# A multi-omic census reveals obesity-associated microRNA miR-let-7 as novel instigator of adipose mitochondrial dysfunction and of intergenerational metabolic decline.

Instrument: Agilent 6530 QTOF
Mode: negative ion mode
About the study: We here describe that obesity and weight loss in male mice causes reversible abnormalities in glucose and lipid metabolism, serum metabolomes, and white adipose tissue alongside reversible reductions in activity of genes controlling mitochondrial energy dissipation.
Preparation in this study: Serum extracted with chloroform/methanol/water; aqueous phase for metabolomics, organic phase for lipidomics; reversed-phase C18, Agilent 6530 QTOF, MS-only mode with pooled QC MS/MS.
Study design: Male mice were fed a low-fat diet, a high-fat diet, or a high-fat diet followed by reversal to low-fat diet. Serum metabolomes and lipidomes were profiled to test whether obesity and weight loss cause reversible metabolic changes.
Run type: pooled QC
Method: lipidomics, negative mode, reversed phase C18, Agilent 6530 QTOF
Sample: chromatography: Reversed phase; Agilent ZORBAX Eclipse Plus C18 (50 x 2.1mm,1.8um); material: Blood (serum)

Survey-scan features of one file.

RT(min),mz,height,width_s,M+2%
11.05,373.204,1.1e3,12,-
11.05,169.059,1.1e3,3,-
11.06,520.968,1.8e3,5,-
11.07,469.199,1.6e3,16,-
11.07,554.009,1.2e3,43,-
11.07,826.997,1.1e3,4,-
11.07,225.996,1.4e3,16,-
11.08,949.005,1.4e3,8,-
11.08,261.136,1.2e3,23,-
11.08,156.027,1.1e3,74,-
11.08,441.255,1.1e3,22,-
11.09,288.015,2.5e3,5,-
11.09,581.033,1.8e3,17,-
11.09,403.120,1.5e3,9,-
11.10,531.006,1.8e3,30,-
11.10,307.024,1.7e3,4,-
11.10,146.971,1.2e3,16,-
11.10,441.246,1.1e3,4,-
11.11,385.000,1.1e3,10,-
11.12,777.010,1.7e3,177,-
11.12,339.200,1.4e3,41,-
11.12,806.994,1.4e3,9,-
11.12,307.998,1.3e3,13,-
11.12,529.012,1.4e3,8,-
11.12,102.934,1.3e3,67,-
11.13,203.027,1.8e3,4,-
11.13,282.974,1.7e3,17,-
11.13,415.305,1.3e3,155,-
11.13,377.094,1.3e3,14,-
11.13,745.012,1.2e3,14,-
11.13,192.959,1.1e3,22,-
11.14,113.072,2.7e3,13,-
11.14,520.962,2.2e3,5,-
11.14,301.006,1.7e3,21,-
11.14,656.885,1.5e3,3,-
11.14,381.227,1.3e3,16,-
11.14,384.935,1.2e3,11,-
11.15,792.861,2.0e3,4,-
11.15,233.031,1.4e3,9,-
11.15,1053.895,1.2e3,4,-
11.16,202.036,1.4e3,4,-
11.16,382.132,1.2e3,31,-
11.16,292.200,1.2e3,20,-
11.16,478.989,1.9e3,64,-
11.16,134.047,1.7e3,16,-
11.16,241.216,1.6e3,21,-
11.16,241.097,1.5e3,7,-
11.16,139.006,1.2e3,6,-
11.17,337.229,2.3e3,24,-
11.17,383.174,2.0e3,31,-
11.17,367.357,1.6e3,18,-
11.17,489.284,1.5e3,16,-
11.17,419.235,1.2e3,31,-
11.17,908.990,1.1e3,11,-
11.17,693.012,1.1e3,17,-
11.17,581.389,1.1e3,3,-
11.18,282.251,2.4e3,40,-
11.18,203.029,2.0e3,57,-
11.18,474.401,1.4e3,41,-
11.18,171.135,1.2e3,29,-
11.18,171.098,1.1e3,7,-
11.19,309.174,3.4e3,60,-
11.19,319.230,2.5e3,40,-
11.19,423.136,1.8e3,12,-
11.19,340.124,1.7e3,113,-
11.19,234.977,1.2e3,5,-
11.19,859.012,1.2e3,65,-
11.19,359.185,1.2e3,29,-
11.19,381.373,1.1e3,26,-
11.19,465.014,1.1e3,9,-
11.20,256.236,2.7e3,41,-
11.20,472.010,1.3e3,2,-
11.20,365.263,1.3e3,22,-
11.21,376.101,2.5e3,165,-
11.21,375.178,1.9e3,52,-
11.21,352.213,1.7e3,51,-
11.21,299.142,1.6e3,10,-
11.21,397.225,1.6e3,40,-
11.21,373.200,1.2e3,8,-
11.21,225.999,1.1e3,3,-
11.21,269.245,1.7e3,8,-
11.22,155.005,2.9e3,5,-
11.22,179.057,1.9e3,36,-
11.22,629.012,1.2e3,12,-
11.23,311.169,2.8e3,44,-
11.23,202.036,1.5e3,3,-
11.23,219.005,1.5e3,13,-
11.23,142.116,1.4e3,9,-
11.23,551.217,1.4e3,11,-
11.23,306.217,1.2e3,31,-
11.24,353.204,2.5e3,51,-
11.24,227.201,2.1e3,22,-
11.25,100.997,2.0e3,8,-
11.25,381.368,1.3e3,6,-
11.25,469.276,1.2e3,3,-
11.26,421.157,2.5e3,53,-
11.26,440.992,1.5e3,4,-
11.26,155.001,2.8e3,4,-
11.26,642.995,1.7e3,60,-
11.26,155.027,1.6e3,3,-
11.26,381.225,1.5e3,4,-
11.26,441.253,1.4e3,15,-
11.26,581.394,1.2e3,23,-
11.27,447.025,2.7e3,24,-
11.27,225.024,2.1e3,43,-
11.27,528.449,1.3e3,30,-
11.27,554.005,1.3e3,4,-
11.28,403.116,1.6e3,10,-
11.28,202.032,1.3e3,9,-
11.28,378.100,1.3e3,6,-
11.28,359.188,1.2e3,7,-
11.28,138.021,1.2e3,110,-
11.28,195.084,1.2e3,2,-
11.29,284.266,1.5e3,37,-
11.29,294.181,1.5e3,26,-
11.30,341.109,1.9e3,4,-
11.30,301.007,1.9e3,8,-
11.30,179.058,1.8e3,13,-
11.30,352.216,1.4e3,7,-
11.30,146.973,1.2e3,18,-
11.31,198.976,1.9e3,57,-
11.31,363.250,1.8e3,27,-
11.31,523.004,1.4e3,5,-
11.31,139.009,1.3e3,2,-
11.31,769.002,1.1e3,22,-
11.31,217.122,2.5e3,3,-
11.31,325.184,2.5e3,43,-
11.31,390.002,1.8e3,14,-
11.31,611.013,1.3e3,20,-
11.31,949.000,1.3e3,13,-
11.31,234.977,1.1e3,29,-
11.32,593.020,1.7e3,57,-
11.32,269.248,1.5e3,4,-
11.32,381.230,1.3e3,10,-
11.32,202.072,1.1e3,7,-
11.33,469.205,1.7e3,5,-
11.34,155.008,2.7e3,3,-
11.34,307.029,2.1e3,23,-
11.34,401.135,1.4e3,13,-
11.34,813.020,1.1e3,6,-
11.35,98.941,1.8e3,93,-
11.35,469.199,1.7e3,3,-
11.35,663.025,1.4e3,21,-
11.35,212.099,1.2e3,21,-
11.36,449.006,1.6e3,8,-
11.36,403.120,1.2e3,9,-
11.36,274.963,1.2e3,16,-
11.36,195.084,1.1e3,2,-
11.36,379.083,1.1e3,6,-
11.36,288.015,2.6e3,16,-
11.36,341.112,1.7e3,9,-
11.36,948.979,1.4e3,4,-
11.36,875.004,1.1e3,25,-
11.37,529.011,1.6e3,5,-
11.37,359.183,1.1e3,12,-
11.39,100.996,2.1e3,10,-
11.39,101.018,1.7e3,25,-
11.39,745.008,1.5e3,11,-
11.39,303.002,1.3e3,24,-
11.39,827.004,1.2e3,39,-
11.40,529.020,1.5e3,10,-
11.40,686.997,1.5e3,12,-
11.40,294.177,1.3e3,4,-
11.41,219.009,1.5e3,11,-
11.41,711.014,1.3e3,34,-
11.41,233.033,1.1e3,5,-
11.41,301.009,1.2e3,6,-
11.41,269.244,1.2e3,4,-
11.42,142.118,1.2e3,5,-
11.42,704.007,1.1e3,66,-
11.43,139.008,1.4e3,38,-
11.44,390.006,2.0e3,12,-
11.44,441.255,1.3e3,12,-
11.44,373.201,1.3e3,26,-
11.44,693.009,1.2e3,12,-
11.44,160.060,1.1e3,11,-
11.44,367.014,1.1e3,9,-
11.45,423.136,1.4e3,8,-
11.45,663.018,1.4e3,5,-
11.45,341.109,2.2e3,17,-
11.45,282.254,1.5e3,3,-
11.45,958.975,1.3e3,88,-
11.46,234.980,1.2e3,5,-
11.46,261.136,1.2e3,13,-
11.47,155.028,1.8e3,6,-
11.47,383.010,1.2e3,7,-
11.48,253.032,2.2e3,55,-
11.48,101.000,2.0e3,6,-
11.48,169.062,1.2e3,7,-
11.49,337.228,1.6e3,11,-
11.50,301.009,1.6e3,50,-
11.50,202.033,1.5e3,8,-
11.50,403.123,1.2e3,3,-
11.50,1012.981,1.1e3,30,-
11.50,449.005,1.8e3,6,-
11.50,241.217,1.2e3,14,-
11.51,155.002,3.2e3,15,-
11.51,269.241,1.2e3,7,-
11.51,363.251,1.2e3,13,-
11.51,195.082,1.2e3,8,-
11.51,396.984,1.1e3,5,-
11.52,440.999,1.7e3,45,-
11.52,560.992,1.7e3,69,-
11.52,102.933,1.4e3,18,-
11.52,271.086,1.3e3,30,-
11.52,379.098,1.1e3,2,-
11.52,171.136,1.1e3,19,-
11.54,307.029,2.3e3,17,-
11.54,390.000,1.8e3,4,-
11.54,308.000,1.5e3,17,-
11.54,241.092,1.3e3,11,-
11.54,948.999,1.2e3,9,-
11.55,225.022,1.6e3,5,-
11.55,337.229,1.5e3,26,-
11.55,717.032,1.3e3,26,-
11.55,423.132,1.4e3,6,-
11.55,547.013,1.3e3,16,-
11.55,212.100,1.1e3,5,-
11.56,663.028,1.5e3,18,-
11.56,233.029,1.2e3,31,-
11.57,469.203,2.0e3,19,-
11.57,489.287,1.5e3,35,-
11.57,294.180,1.3e3,31,-
11.57,374.022,1.1e3,7,-
11.58,113.072,2.4e3,4,-
11.58,531.008,1.8e3,108,-
11.58,745.014,1.5e3,7,-
11.59,511.021,1.3e3,3,-
11.60,375.179,1.7e3,26,-
11.60,776.614,1.1e3,42,-
11.60,169.062,1.1e3,17,-
11.60,657.020,1.1e3,44,-
11.60,483.140,1.1e3,10,-
11.61,422.994,1.3e3,66,-
11.62,865.022,1.4e3,69,-
11.63,179.058,1.7e3,15,-
11.64,155.005,2.9e3,7,-
11.64,387.197,2.9e3,4,-
11.64,269.246,1.2e3,3,-
11.64,160.059,1.1e3,21,-
11.65,514.323,1.2e3,68,-
11.65,181.071,1.1e3,5,-
11.65,276.994,2.1e3,7,-
11.65,423.138,1.5e3,5,-
11.65,383.013,1.1e3,13,-
11.65,202.030,1.1e3,5,-
11.66,421.159,1.5e3,3,-
11.66,146.970,1.4e3,19,-
11.66,745.023,1.3e3,5,-
11.66,401.136,1.2e3,13,-
11.67,629.018,1.5e3,31,-
11.67,464.138,1.4e3,16,-
11.68,463.187,1.2e3,6,-
11.69,356.966,1.8e3,172,-
11.69,551.216,1.4e3,5,-
11.69,839.026,1.4e3,56,-
11.70,100.998,2.1e3,6,-
11.70,483.134,1.3e3,15,-
11.70,622.003,1.2e3,65,-
11.70,159.077,2.5e3,5,-
11.70,299.141,1.5e3,7,-
11.70,1030.990,1.2e3,13,-
11.70,704.006,1.2e3,14,-
11.71,101.018,1.7e3,12,-
11.72,554.010,1.5e3,40,-
11.72,389.287,1.4e3,4,-
11.73,320.999,3.3e3,4,-
11.73,240.097,2.2e3,84,-
11.74,423.134,1.4e3,5,-
11.74,271.086,1.2e3,13,-
11.74,895.008,1.2e3,27,-
11.74,340.128,1.2e3,6,-
11.74,447.027,3.1e3,18,-
11.74,155.028,1.9e3,8,-
11.74,581.035,1.7e3,40,-
11.74,732.993,1.4e3,31,-
11.74,504.137,1.2e3,7,-
11.74,212.098,1.2e3,14,-
11.75,389.027,2.0e3,4,-
11.75,150.999,1.4e3,98,-
11.76,288.013,2.8e3,18,-
11.76,376.102,1.7e3,12,-
11.76,319.230,1.5e3,58,-
11.76,635.032,1.5e3,48,-
11.77,309.173,1.9e3,15,-
11.77,403.119,1.3e3,12,-
11.78,340.122,1.3e3,20,-
11.78,285.025,1.2e3,14,-
11.79,478.987,1.7e3,13,-
11.79,423.127,1.6e3,20,-
11.79,551.218,1.5e3,6,-
11.79,155.001,2.8e3,8,-
11.79,274.964,1.2e3,30,-
11.79,202.034,1.2e3,7,-
11.80,745.018,1.5e3,14,-
11.80,676.983,1.2e3,6,-
11.80,448.034,1.1e3,12,-
11.81,221.000,1.7e3,51,-
11.81,997.004,1.1e3,29,-
11.82,159.076,2.5e3,6,-
11.82,309.176,1.6e3,4,-
11.82,308.000,1.6e3,14,-
11.82,325.183,1.4e3,20,-
11.82,195.083,1.2e3,13,-
11.83,197.963,1.4e3,50,-
11.83,382.132,1.4e3,60,-
11.83,301.006,1.3e3,5,-
11.84,440.996,1.8e3,22,-
11.84,777.019,1.1e3,3,-
11.84,203.028,1.5e3,3,-
11.84,635.028,1.3e3,10,-
11.85,155.001,2.6e3,5,-
11.85,302.999,1.3e3,8,-
11.86,806.996,1.8e3,58,-
11.86,478.994,1.3e3,4,-
11.87,529.018,1.8e3,4,-
11.87,102.936,1.2e3,22,-
11.87,650.992,1.2e3,13,-
11.88,449.012,1.5e3,10,-
11.88,464.135,1.4e3,35,-
11.89,358.996,2.3e3,161,-
11.89,217.122,2.2e3,9,-
11.89,209.005,2.1e3,80,-
11.89,155.029,1.8e3,5,-
11.89,299.145,1.5e3,9,-
11.89,219.006,1.4e3,26,-
11.89,895.016,1.2e3,10,-
11.89,390.002,2.5e3,22,-
11.89,179.059,1.7e3,28,-
11.89,482.154,1.4e3,5,-
11.89,181.071,1.2e3,5,-
11.90,288.012,2.8e3,3,-
11.90,128.035,1.1e3,7,-
11.90,627.218,1.1e3,8,-
11.91,482.150,1.6e3,74,-
11.91,693.015,1.4e3,4,-
11.91,415.305,1.2e3,49,-
11.92,101.000,2.4e3,19,-
11.92,724.997,1.8e3,68,-
11.92,156.028,1.1e3,9,-
11.93,113.070,2.6e3,4,-
11.93,239.000,1.3e3,6,-
11.94,297.081,1.3e3,5,-
11.94,454.118,1.1e3,27,-
11.94,650.997,1.1e3,6,-
11.94,212.097,1.1e3,4,-
11.95,146.973,1.2e3,9,-
11.96,551.218,1.6e3,3,-
11.97,611.005,1.7e3,3,-
11.97,376.106,1.4e3,3,-
11.97,202.036,1.3e3,6,-
11.97,693.008,1.3e3,3,-
11.97,814.984,1.2e3,4,-
11.98,529.017,2.0e3,3,-
11.98,469.279,1.3e3,5,-
11.98,469.205,2.2e3,7,-
11.98,471.031,1.9e3,60,-
11.98,142.117,1.4e3,21,-
11.98,865.023,1.4e3,10,-
11.98,353.210,1.2e3,5,-
11.98,363.250,1.2e3,21,-
12.00,155.001,2.5e3,5,-
12.00,376.101,1.6e3,10,-
12.01,888.999,1.2e3,54,-
12.01,233.028,1.1e3,4,-
12.02,520.908,2.1e3,2,-
12.02,792.860,1.9e3,13,-
12.02,449.006,1.8e3,18,-
12.02,656.884,1.6e3,7,-
12.02,384.933,1.5e3,7,-
12.02,421.159,1.4e3,8,-
12.02,383.015,1.1e3,14,-
12.03,663.026,1.4e3,7,-
12.03,303.001,1.2e3,16,-
12.03,390.001,2.3e3,4,-
12.03,139.009,1.1e3,4,-
12.05,113.072,2.7e3,18,-
12.05,309.176,1.5e3,4,-
12.05,693.015,1.2e3,4,-
12.05,297.083,1.2e3,8,-
12.05,793.012,1.1e3,6,-
12.06,447.021,2.7e3,10,-
12.06,629.018,1.3e3,24,-
12.06,711.017,1.3e3,52,-
12.06,241.094,1.1e3,19,-
12.07,155.007,2.8e3,11,-
12.07,240.979,2.2e3,72,-
12.07,225.023,2.2e3,16,-
12.08,635.033,1.7e3,16,-
12.08,226.981,1.2e3,7,-
12.08,381.227,1.2e3,7,-
12.08,375.177,1.5e3,14,-
12.09,217.122,2.2e3,18,-
12.09,520.968,2.1e3,16,-
12.09,202.032,1.4e3,4,-
12.10,159.077,2.6e3,7,-
12.11,288.013,3.2e3,7,-
12.11,240.097,1.7e3,2,-
12.11,693.004,1.5e3,6,-
12.11,238.997,1.3e3,5,-
